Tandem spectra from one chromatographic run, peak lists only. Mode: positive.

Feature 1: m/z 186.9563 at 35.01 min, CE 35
146.0714; 100.0
115.0527; 27.7
142.9717; 25.5
125.1066; 24.9
97.1320; 16.5
163.9726; 8.9
128.9477; 7.6

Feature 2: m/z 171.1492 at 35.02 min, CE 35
153.1915; 100.0
130.0237; 39.9
150.1904; 34.9
143.0503; 24.4
129.0439; 18.7
111.1109; 15.8
125.1393; 14.2
101.0977; 11.2
113.0744; 10.4
135.1680; 10.2
127.0964; 8.6
139.0518; 7.6
114.9938; 7.5
125.9327; 4.1

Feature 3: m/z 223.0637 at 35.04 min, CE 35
207.0487; 100.0
208.0899; 20.8
209.0691; 9.5

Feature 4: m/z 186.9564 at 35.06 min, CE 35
145.9708; 100.0
115.0763; 27.2
125.1246; 24.2
143.0426; 21.9
97.0415; 14.5
128.9833; 8.5
163.9229; 8.3

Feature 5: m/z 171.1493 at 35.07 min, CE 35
153.1590; 100.0
130.1137; 16.7
156.1584; 14.2
97.1265; 11.8
101.1060; 8.7
162.0760; 7.4
125.1318; 5.8
154.0099; 4.6

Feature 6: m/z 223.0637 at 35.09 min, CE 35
207.0831; 100.0
208.1191; 19.0
209.0849; 8.4

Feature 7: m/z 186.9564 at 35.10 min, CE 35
145.9994; 100.0
114.9757; 26.0
125.0796; 24.2
143.0633; 18.5
97.1229; 16.1
128.9205; 10.0
163.9675; 7.0

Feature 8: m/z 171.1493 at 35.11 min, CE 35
72.0732; 100.0
153.1972; 52.1
130.0677; 25.7
143.0499; 12.7
135.0490; 9.9
125.1142; 8.2
73.0834; 8.0
57.0657; 7.8
113.1140; 5.9

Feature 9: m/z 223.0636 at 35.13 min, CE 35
207.1099; 100.0
208.1421; 18.8
209.0652; 7.7

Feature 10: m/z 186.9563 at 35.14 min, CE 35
145.9739; 100.0
115.0867; 28.6
142.9287; 26.2
125.0383; 25.7
97.0798; 16.7
129.0215; 8.7
163.9996; 6.8

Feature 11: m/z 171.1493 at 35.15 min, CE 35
153.1923; 100.0
130.1020; 63.9
135.1676; 24.3
129.1334; 21.9
101.0838; 7.1
156.0372; 7.0
154.0504; 6.0
99.1058; 4.5
126.9980; 4.4

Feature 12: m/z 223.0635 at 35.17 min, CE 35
207.0681; 100.0
208.0725; 19.9
209.0431; 9.9

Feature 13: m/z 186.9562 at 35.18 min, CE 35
146.0799; 100.0
115.0485; 31.4
142.9923; 25.8
125.0023; 24.2
97.0513; 18.2
128.9583; 9.2
163.9427; 8.2

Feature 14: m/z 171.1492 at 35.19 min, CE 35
153.1905; 100.0
130.0302; 47.1
150.1902; 29.1
94.9762; 12.3
143.1033; 11.4
125.1312; 7.0
114.0920; 5.6
110.1196; 5.4
112.9541; 5.4
93.1281; 5.1

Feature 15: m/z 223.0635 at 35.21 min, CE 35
207.0958; 100.0
208.1409; 19.1
209.0630; 7.9

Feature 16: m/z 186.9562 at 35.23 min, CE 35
145.9677; 100.0
115.0238; 29.3
143.0191; 24.1
125.0718; 21.5
97.0309; 16.5
129.0457; 8.3
163.9165; 8.2

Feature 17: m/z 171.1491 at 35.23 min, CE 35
153.0606; 100.0
130.1094; 40.5
129.1064; 32.5
111.0951; 30.8
150.0160; 21.4
135.1454; 19.1
143.1583; 14.2
112.0933; 13.4
125.0279; 9.1
113.1099; 8.0
156.8509; 6.6
148.1735; 6.2
97.1095; 5.1

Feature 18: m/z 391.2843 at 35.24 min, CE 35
149.0381; 100.0
279.0245; 28.2
167.0724; 27.0
342.2888; 20.1
341.4092; 19.4
373.1051; 10.9
259.9711; 7.1
260.8233; 5.7

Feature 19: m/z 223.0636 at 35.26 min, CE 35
207.0385; 100.0
208.0697; 18.4
209.0818; 9.5

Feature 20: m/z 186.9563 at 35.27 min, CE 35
145.9492; 100.0
115.0502; 27.0
142.9654; 21.5
125.0092; 20.1
97.0398; 15.1
129.0088; 9.1
163.8799; 8.3

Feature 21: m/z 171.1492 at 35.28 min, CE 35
153.0973; 100.0
130.1058; 50.4
129.1377; 22.3
150.1190; 18.9
112.9949; 11.7
135.1458; 11.5
93.0871; 11.2
162.1579; 9.1
156.1823; 7.7
148.1021; 6.7

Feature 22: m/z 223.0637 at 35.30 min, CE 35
207.0983; 100.0
208.1627; 18.4
209.0582; 7.8

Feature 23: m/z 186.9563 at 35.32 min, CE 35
145.9800; 100.0
114.9947; 26.5
125.0232; 21.8
143.1082; 21.1
97.0470; 15.9
129.1247; 8.8
163.9707; 6.2

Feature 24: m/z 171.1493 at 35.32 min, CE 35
130.0803; 100.0
143.1895; 44.9
125.0098; 29.9
129.1168; 17.6
135.0715; 16.2
82.9587; 14.4
150.1744; 11.2
164.1035; 6.3
150.8217; 6.2
141.1794; 6.0
154.0676; 5.9
112.0658; 5.3

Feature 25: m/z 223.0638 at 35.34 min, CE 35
207.0969; 100.0
208.1276; 19.0
209.0732; 7.8

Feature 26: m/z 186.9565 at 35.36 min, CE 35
145.9622; 100.0
115.0163; 34.0
125.0248; 26.2
142.9608; 24.7
97.0406; 14.1
129.1032; 9.0
163.9802; 6.8

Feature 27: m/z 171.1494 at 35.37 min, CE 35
89.1162; 100.0
153.0766; 7.9

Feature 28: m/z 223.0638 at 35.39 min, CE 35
207.0751; 100.0
209.0356; 9.2

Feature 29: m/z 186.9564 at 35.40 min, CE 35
145.9399; 100.0
115.0054; 30.7
142.9919; 24.2
125.0614; 24.1
97.0629; 17.0
129.0267; 8.8
163.8719; 7.9

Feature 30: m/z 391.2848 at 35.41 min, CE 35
149.1301; 100.0
279.0121; 30.5
342.2854; 24.5
167.0690; 22.6
341.2384; 14.9
278.3038; 5.1
356.3353; 4.5

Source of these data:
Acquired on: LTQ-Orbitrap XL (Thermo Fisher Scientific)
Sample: blank or medium control
Dataset: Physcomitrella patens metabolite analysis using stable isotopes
